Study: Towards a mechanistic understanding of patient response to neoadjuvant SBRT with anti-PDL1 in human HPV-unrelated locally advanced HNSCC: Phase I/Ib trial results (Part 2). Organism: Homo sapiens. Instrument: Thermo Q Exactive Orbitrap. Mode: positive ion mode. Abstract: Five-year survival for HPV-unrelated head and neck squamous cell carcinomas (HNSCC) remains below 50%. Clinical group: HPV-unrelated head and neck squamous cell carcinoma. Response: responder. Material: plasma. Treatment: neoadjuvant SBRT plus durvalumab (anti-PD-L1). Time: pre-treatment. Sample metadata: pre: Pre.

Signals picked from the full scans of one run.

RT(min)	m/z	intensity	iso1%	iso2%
3.23	774.597	3.8e3	-	-
3.23	187.071	2.7e3	-	-
3.23	346.009	2.0e3	-	-
3.24	254.190	1.7e3	-	-
3.25	558.295	9.6e3	-	-
3.25	768.552	8.7e3	-	-
3.25	610.309	4.3e3	-	-
3.25	642.246	4.2e3	-	-
3.25	570.355	4.0e3	-	-
3.25	240.232	3.8e3	-	-
3.25	816.586	2.5e3	-	-
3.25	759.631	2.4e3	-	-
3.25	658.238	2.4e3	-	-
3.25	214.180	2.0e3	-	-
3.26	542.321	1.2e5	-	-
3.26	701.558	1.8e4	-	-
3.26	600.280	1.2e4	24	30
3.26	544.325	3.5e3	-	-
3.26	172.103	2.7e3	-	-
3.26	724.544	2.2e3	-	-
3.26	256.152	1.9e3	-	-
3.26	144.837	1.7e3	-	-
3.26	698.528	1.6e3	-	-
3.26	787.664	1.3e3	-	-
3.27	790.536	2.9e3	-	-
3.27	214.253	1.8e3	-	-
3.27	184.133	1.7e3	-	-
3.27	219.872	1.3e3	-	-
3.28	84.057	6.4e3	-	-
3.29	642.515	5.8e3	-	-
3.29	135.117	1.6e3	-	-
3.30	110.020	1.9e4	-	-
3.30	138.995	2.5e3	-	-
3.30	306.819	1.3e3	-	-
3.31	598.488	1.4e4	35	-
3.31	182.985	8.3e3	-	-
3.31	769.558	8.2e3	-	-
3.31	429.372	8.0e3	30	-
3.31	240.121	7.8e3	-	-
3.31	162.907	6.9e3	-	-
3.31	111.522	4.4e3	-	-
3.31	196.865	3.5e3	-	-
3.31	205.017	3.2e3	-	-
3.31	482.323	3.1e3	-	-
3.31	835.664	2.6e3	-	-
3.31	112.519	2.5e3	-	-
3.31	766.537	2.4e3	-	-
3.31	102.055	2.2e3	-	-
3.31	138.091	1.5e3	-	-
3.32	82.945	4.8e4	-	-
3.32	121.974	4.3e4	-	-
3.32	123.971	1.5e4	-	-
3.32	138.906	1.2e4	-	-
3.32	554.462	1.1e4	-	-
3.32	104.107	1.1e4	-	-
3.32	107.967	8.7e3	-	-
3.32	158.964	8.6e3	-	-
3.32	84.057	8.5e3	-	-
3.32	203.933	7.3e3	-	-
3.32	154.990	7.2e3	-	-
3.32	140.904	5.9e3	-	-
3.32	163.001	4.7e3	-	-
3.32	106.001	4.4e3	-	-
3.32	148.935	4.4e3	-	-
3.32	176.953	3.1e3	-	-
3.32	796.076	3.1e3	-	-
3.32	182.022	2.6e3	-	-
3.32	774.540	2.3e3	-	-
3.32	112.112	2.1e3	-	-
3.32	164.998	2.0e3	-	-
3.32	646.278	1.5e3	-	-
3.33	132.035	5.5e3	-	-
3.33	226.951	3.3e3	-	-
3.33	198.862	3.1e3	-	-
3.33	140.991	3.1e3	-	-
3.33	90.091	2.5e3	-	-
3.33	225.138	1.6e3	-	-
3.34	80.948	1.5e5	-	-
3.34	510.436	2.2e4	28	-
3.34	726.560	9.7e3	-	-
3.34	794.565	9.4e3	-	-
3.34	515.391	8.4e3	-	-
3.34	160.996	7.7e3	-	-
3.34	723.541	7.5e3	-	-
3.34	839.513	5.8e3	-	-
3.34	785.650	4.9e3	-	-
3.34	781.052	4.8e3	78	-
3.34	130.533	4.4e3	-	-
3.34	231.928	4.2e3	-	-
3.34	806.060	4.1e3	81	-
3.34	108.081	3.8e3	-	-
3.34	181.930	3.4e3	-	-
3.34	248.169	3.3e3	-	-
3.34	145.127	2.9e3	-	-
3.34	299.110	2.6e3	-	-
3.34	818.565	2.5e3	-	-
3.34	272.258	2.5e3	-	-
3.34	144.933	2.5e3	-	-
3.34	112.896	2.2e3	-	-
3.34	336.326	2.1e3	-	-
3.34	116.082	1.9e3	-	-
3.35	81.045	1.2e5	-	-
3.35	105.953	1.0e5	-	-
3.35	99.055	4.2e4	-	-
3.35	122.071	2.6e4	-	-
3.35	163.098	2.5e4	-	-
3.35	98.071	1.6e4	-	-
3.35	71.060	1.6e4	-	-
3.35	96.922	8.5e3	-	-
3.35	833.585	8.1e3	-	-
3.35	160.074	7.2e3	-	-
3.35	200.093	6.0e3	-	-
3.35	148.993	5.7e3	-	-
3.35	179.933	5.3e3	-	-
3.35	127.086	5.3e3	-	-
3.35	250.177	4.2e3	-	-
3.35	190.902	3.6e3	-	-
3.35	216.922	3.3e3	-	-
3.35	206.894	2.8e3	-	-
3.35	274.273	2.1e3	-	-
3.35	150.932	1.7e3	-	-
3.35	91.505	1.6e3	-	-
3.35	366.372	2.4e4	25	-
3.35	466.409	2.3e4	-	-
3.35	471.365	1.7e4	30	-
3.35	104.107	1.4e4	-	-
3.35	604.311	5.1e3	-	-
3.35	172.956	4.8e3	-	-
3.35	184.112	3.5e3	-	-
3.35	268.263	3.1e3	-	-
3.35	741.527	2.8e3	-	-
3.35	748.526	2.6e3	-	-
3.35	214.253	2.3e3	-	-
3.35	221.870	2.0e3	-	-
3.35	468.419	2.0e3	-	-
3.36	427.339	1.9e4	-	-
3.36	422.383	1.9e4	22	-
3.36	838.509	9.4e3	-	-
3.36	830.566	7.2e3	-	-
3.36	778.535	5.7e3	64	-
3.36	864.522	4.9e3	65	-
3.36	236.998	4.7e3	-	-
3.36	814.686	2.9e3	-	-
3.36	753.559	2.8e3	-	-
3.36	110.522	2.2e3	-	-
3.36	120.102	2.0e3	-	-
3.38	81.045	9.7e4	-	-
3.38	99.055	2.5e4	-	-
3.38	325.321	1.3e4	-	-
3.38	71.060	1.3e4	-	-
3.38	114.074	4.7e3	-	-
3.38	182.018	2.4e3	-	-
3.38	227.015	1.5e3	-	-
3.39	383.312	1.6e4	-	-
3.39	378.357	1.5e4	-	-
3.39	213.146	1.3e4	-	-
3.39	98.071	1.0e4	-	-
3.39	740.521	4.6e3	-	-
3.39	167.093	4.2e3	-	-
3.39	116.082	3.1e3	-	-
3.39	129.066	2.8e3	-	-
3.39	224.011	2.7e3	-	-
3.39	143.981	2.7e3	-	-
3.39	125.084	2.5e3	-	-
3.39	754.534	2.2e3	-	-
3.39	121.040	1.9e3	-	-
3.39	424.362	1.9e3	-	-
3.39	116.071	1.8e3	-	-
3.39	218.978	1.7e3	-	-
3.39	145.023	1.6e3	-	-
3.40	173.941	3.0e3	-	-
3.40	171.943	4.0e3	-	-
3.41	310.310	4.4e4	21	-
3.41	157.988	2.5e3	-	-
3.42	81.045	1.8e5	3	-
3.42	113.071	8.7e4	-	-
3.42	99.055	7.4e4	-	-
3.42	95.060	3.5e4	-	-
3.42	122.071	3.3e4	-	-
3.42	179.093	3.2e4	-	-
3.42	97.076	3.1e4	-	-
3.42	98.071	3.0e4	-	-
3.42	136.087	3.0e4	-	-
3.42	161.082	1.6e4	-	-
3.42	110.071	1.5e4	-	-
3.42	120.055	1.4e4	-	-
3.42	152.082	1.3e4	-	-
3.42	149.082	1.2e4	-	-
3.42	96.056	1.2e4	-	-
3.42	109.076	8.6e3	-	-
3.42	150.103	5.2e3	-	-
3.42	188.093	4.6e3	-	-
3.42	123.055	4.4e3	-	-
3.42	197.103	4.3e3	-	-
3.42	132.055	4.2e3	-	-
3.42	76.039	4.0e3	-	-
3.42	155.118	3.9e3	-	-
3.42	174.090	3.5e3	-	-
3.42	132.035	3.2e3	-	-
3.42	151.098	2.9e3	-	-
3.42	254.190	2.0e3	-	-
3.42	91.006	1.9e3	-	-
3.42	364.357	1.6e3	-	-
3.42	229.141	1.5e3	-	-
3.43	140.082	6.6e4	-	-
3.43	71.060	1.2e4	-	-
3.43	85.076	4.3e3	-	-
3.43	231.251	3.1e3	-	-
3.43	94.052	2.7e3	-	-
3.43	151.123	2.7e3	-	-
3.43	144.934	2.3e3	-	-
3.43	135.117	2.1e3	-	-
3.43	107.070	2.1e3	-	-
3.43	375.214	2.0e3	-	-
3.44	103.955	2.8e5	-	-
3.44	105.953	1.2e5	-	-
3.44	102.091	4.4e4	-	-
3.44	171.100	3.1e4	5	-
3.44	136.022	2.4e4	-	-
3.44	100.076	1.9e4	-	-
3.44	158.998	1.7e4	-	-
3.44	139.915	1.1e4	-	-
3.44	123.964	1.1e4	-	-
3.44	244.190	4.7e3	-	-
3.44	144.941	2.9e3	-	-
3.44	133.033	2.8e3	-	-
3.44	198.185	2.8e3	-	-
3.44	252.174	2.3e3	-	-
3.44	774.597	1.7e3	-	-
3.45	158.154	5.3e3	-	-
3.45	214.180	2.0e3	-	-
3.46	370.354	8.8e3	-	-
3.46	368.425	8.3e3	-	-
3.46	111.522	5.6e3	-	-
3.46	795.608	5.0e3	-	-
3.46	550.628	3.2e3	-	-
3.46	145.030	2.8e3	-	-
3.46	195.123	2.6e3	-	-
3.46	797.623	2.2e3	-	-
3.46	228.232	2.1e3	-	-
3.46	274.873	1.9e3	-	-
3.46	202.159	1.9e3	-	-
3.46	538.482	1.9e3	-	-
3.47	638.336	3.8e4	39	9
3.47	666.367	3.3e4	39	-
3.47	104.107	2.5e4	-	-
3.47	724.258	2.2e4	41	43
3.47	643.292	2.0e4	39	-
3.47	621.310	1.9e4	42	-
3.47	122.924	9.9e3	-	-
3.47	79.990	7.8e3	-	-
3.47	106.950	4.3e3	-	-
3.47	112.896	4.3e3	-	-
3.47	279.159	1.9e3	-	-
3.47	257.168	1.8e3	-	-
3.47	84.057	8.3e3	-	-
3.47	143.118	4.2e3	-	-
3.47	123.941	3.9e3	-	-
3.48	81.045	1.2e5	-	-
3.48	140.082	7.6e4	-	-
3.48	369.351	3.2e4	-	-
3.48	179.093	3.1e4	-	-
3.48	71.060	1.6e4	-	-
3.48	120.056	9.8e3	-	-
3.48	96.055	7.0e3	-	-
3.48	148.087	5.3e3	-	-
3.48	123.055	3.1e3	-	-
3.48	99.092	2.6e3	-	-
3.48	102.055	1.8e3	-	-
3.49	336.326	1.0e4	24	-
3.49	145.033	2.8e3	-	-
3.50	104.959	6.1e3	-	-
3.50	792.588	3.3e3	-	-
3.50	148.987	2.8e3	-	-
3.50	602.487	2.7e3	-	-
3.50	296.295	2.6e3	-	-
3.50	212.201	2.3e3	-	-
3.51	128.107	5.0e3	-	-
3.51	360.362	4.8e3	-	-
3.51	152.047	3.1e3	-	-
3.51	144.838	2.7e3	-	-
3.51	125.084	2.4e3	-	-
3.51	112.021	2.2e3	-	-
3.51	226.159	2.2e3	-	-
3.52	129.958	3.7e3	-	-
3.52	106.957	3.2e3	-	-
3.52	178.159	3.2e3	-	-
3.52	551.631	2.2e3	-	-
3.52	213.142	1.9e3	-	-
3.52	239.149	1.7e3	-	-
3.53	137.107	2.0e3	-	-
3.53	157.988	2.6e3	-	-
3.53	184.112	1.6e3	-	-
3.54	140.082	3.2e4	-	-
3.54	111.522	3.9e3	-	-
3.55	197.103	2.4e3	-	-
3.55	272.258	2.3e3	-	-
3.55	112.519	1.7e3	-	-
3.56	103.955	2.5e5	-	-
3.56	611.184	1.4e4	-	-
3.56	200.070	6.0e3	-	-
3.56	132.035	5.5e3	-	-
3.56	102.068	4.4e3	-	-
3.56	724.525	4.2e3	-	-
3.56	143.981	2.8e3	-	-
3.56	137.025	2.5e3	-	-
3.56	215.125	2.4e3	-	-
3.56	182.018	2.3e3	-	-
3.56	438.378	2.0e3	-	-
3.56	198.017	1.4e3	-	-
3.57	185.007	1.4e3	-	-
3.58	98.961	2.1e3	-	-
3.58	135.003	1.7e3	-	-
3.59	118.086	5.5e4	-	-
3.59	610.184	2.4e4	-	-
3.59	612.182	9.9e3	41	-
3.59	217.979	8.6e3	-	-
3.59	862.624	7.9e3	63	-
3.59	884.607	6.0e3	-	-
3.59	135.084	4.7e3	-	-
3.59	601.485	3.8e3	-	-
3.59	103.095	3.3e3	-	-
3.59	112.021	2.9e3	-	-
3.59	195.993	2.8e3	-	-
3.59	394.352	2.8e3	-	-
3.59	706.537	2.7e3	-	-
3.59	112.519	2.3e3	-	-
3.59	746.567	2.1e3	-	-
3.59	73.076	1.7e3	-	-
3.59	114.893	1.7e3	-	-
3.60	82.945	5.3e4	-	-
3.60	536.165	2.9e4	52	31
3.60	104.107	1.7e4	-	-
3.60	84.044	1.6e4	-	-
3.60	174.957	9.5e3	-	-
3.60	558.095	6.9e3	-	-
3.60	216.981	5.9e3	-	-
3.60	176.953	5.0e3	-	-
3.60	122.924	4.8e3	-	-
3.60	559.092	4.6e3	-	-
3.60	676.547	3.4e3	-	-
3.60	93.057	3.0e3	-	-
3.60	112.112	2.5e3	-	-
3.60	139.050	2.4e3	-	-
3.60	113.107	2.3e3	-	-
3.60	187.071	1.8e3	-	-
3.60	129.102	1.8e3	-	-
3.60	198.185	1.5e3	-	-
3.61	85.076	3.8e3	-	-
3.61	174.090	3.1e3	-	-
3.61	102.055	2.2e3	-	-
3.61	202.159	1.5e3	-	-
3.62	136.087	1.1e4	-	-
3.62	149.082	7.2e3	-	-
3.62	148.087	6.1e3	-	-
3.62	200.093	3.9e3	-	-
3.62	121.063	3.5e3	-	-
3.62	120.025	2.6e3	-	-
3.63	81.045	1.1e5	-	-
3.63	140.082	5.4e4	-	-
3.63	99.055	3.3e4	-	-
3.63	95.060	2.7e4	-	-
3.63	179.093	2.4e4	-	-
3.63	163.098	2.3e4	-	-
3.63	85.040	2.0e4	-	-
3.63	98.071	1.8e4	-	-
3.63	122.071	1.5e4	-	-
3.63	557.094	1.5e4	-	-
3.63	71.060	1.2e4	-	-
3.63	152.082	7.5e3	-	-
3.63	120.056	7.2e3	-	-
3.63	100.039	5.5e3	-	-
3.63	114.074	4.3e3	-	-
3.63	94.052	3.0e3	-	-
3.63	811.666	2.7e3	-	-
3.63	172.103	2.2e3	-	-
3.63	774.599	2.1e3	-	-
3.63	184.133	1.8e3	-	-
3.64	84.057	1.1e4	-	-
3.64	159.076	2.7e3	-	-
3.64	224.988	2.5e3	-	-
3.64	548.360	2.5e3	-	-
3.64	91.504	1.8e3	-	-
3.64	742.535	1.6e3	-	-
3.64	130.050	1.5e3	-	-
3.64	744.586	1.3e3	-	-
3.64	70.065	1.2e3	-	-
3.65	178.991	3.8e3	-	-
3.65	794.060	3.2e3	-	-
3.65	226.035	2.6e3	-	-
3.65	785.650	2.3e3	-	-
3.65	225.138	2.0e3	-	-
3.65	218.978	1.7e3	-	-
3.65	111.020	5.8e4	-	-
3.65	813.683	5.2e3	51	-
3.65	770.062	3.9e3	89	-
3.65	219.976	3.3e3	-	-
3.65	119.089	3.1e3	-	-
3.65	296.294	3.1e3	-	-
3.65	753.053	3.0e3	-	-
